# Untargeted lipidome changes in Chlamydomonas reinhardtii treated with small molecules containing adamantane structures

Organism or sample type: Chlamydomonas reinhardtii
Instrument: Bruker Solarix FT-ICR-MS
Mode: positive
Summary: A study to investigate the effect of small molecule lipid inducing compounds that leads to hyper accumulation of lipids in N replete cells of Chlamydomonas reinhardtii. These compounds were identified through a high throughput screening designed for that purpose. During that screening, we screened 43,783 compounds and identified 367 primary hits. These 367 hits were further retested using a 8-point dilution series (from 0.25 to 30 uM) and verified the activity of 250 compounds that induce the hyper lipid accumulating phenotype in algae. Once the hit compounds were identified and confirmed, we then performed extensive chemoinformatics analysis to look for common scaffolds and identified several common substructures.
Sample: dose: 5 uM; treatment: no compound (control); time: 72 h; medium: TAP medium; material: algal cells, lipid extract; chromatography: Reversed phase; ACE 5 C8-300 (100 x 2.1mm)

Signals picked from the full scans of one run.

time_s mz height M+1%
1351 1020.443 6.6e6 67
1351 836.498 4.7e6 -
1351 1041.480 4.3e6 49
1351 771.482 3.7e6 48
1351 1679.494 3.6e6 59
1351 255.537 3.3e6 44
1351 451.774 2.5e6 63
1351 451.813 2.4e6 60
1351 956.426 2.4e6 71
1352 792.471 1.0e7 60
1352 383.296 7.0e6 48
1352 956.598 6.4e6 67
1352 396.248 6.4e6 49
1352 1488.964 4.1e6 102
1352 766.637 3.6e6 -
1352 907.570 3.4e6 -
1352 510.283 3.2e6 60
1352 396.274 2.8e6 56
1352 836.397 2.7e6 53
1352 451.755 2.5e6 63
1352 957.504 2.0e6 -
1353 1040.387 3.7e6 78
1353 935.559 3.6e6 60
1353 1103.519 3.0e6 80
1353 1682.943 2.6e6 102
1353 1653.005 2.3e6 -
1353 1540.531 2.0e6 93
1353 836.531 9.4e6 51
1353 911.424 7.5e6 33
1353 1678.890 6.3e6 -
1353 1540.889 5.7e6 -
1353 1040.476 5.0e6 -
1353 1684.995 3.0e6 54
1353 935.467 2.4e6 -
1353 995.534 2.4e6 -
1353 1820.750 2.1e6 88
1354 1194.765 6.6e6 80
1354 1584.976 3.2e6 97
1354 1678.757 3.2e6 98
1354 1194.695 2.3e6 -
1354 1194.628 2.2e6 80
1354 454.762 2.2e6 68
1355 1040.594 1.1e7 83
1355 910.343 7.7e6 45
1355 451.738 5.0e6 62
1355 1040.540 3.6e6 98
1355 836.460 3.3e6 49
1355 903.317 2.8e6 -
1355 1947.996 2.6e6 -
1355 647.201 2.2e6 -
1355 454.725 4.4e6 77
1355 910.278 3.0e6 -
1355 837.501 2.2e6 -
1355 757.406 2.0e6 -
1356 383.288 6.3e6 -
1356 1948.960 2.9e6 -
1356 455.245 1.9e6 -
1357 587.454 5.3e6 57
1357 757.507 5.0e6 90
1357 757.621 4.1e6 94
1357 1186.588 3.6e6 84
1357 1124.526 3.5e6 -
1357 191.630 3.4e6 -
1357 995.473 2.7e6 45
1357 1521.840 2.4e6 -
1357 811.573 2.1e6 -
1357 191.633 2.0e6 -
1357 1655.797 8.8e6 114
1357 1519.928 8.7e6 86
1357 1516.546 7.4e6 346
1357 255.503 5.8e6 39
1357 1020.580 3.6e6 -
1357 1517.552 3.4e6 360
1357 587.436 3.4e6 -
1357 807.479 2.7e6 -
1357 807.426 1.9e6 -
1358 834.513 8.3e6 58
1358 909.277 6.6e6 -
1358 834.452 6.2e6 57
1358 807.551 5.7e6 63
1358 1658.798 5.0e6 60
1358 1655.407 4.9e6 117
1358 807.525 4.8e6 -
1358 1518.895 4.8e6 -
1358 255.512 4.4e6 29
1358 255.522 3.1e6 -
1358 417.267 3.0e6 55
1358 808.574 2.5e6 -
1358 191.635 2.3e6 -
1358 363.251 2.0e6 -
1359 1528.970 6.6e6 90
1359 1932.136 5.3e6 -
1359 1670.787 2.0e6 -
1359 1634.957 5.0e6 73
1359 995.577 3.8e6 -
1359 496.253 3.2e6 84
1359 1528.870 3.1e6 110
1359 2030.067 2.0e6 -
1359 1188.591 1.9e6 -
1360 907.279 1.1e7 -
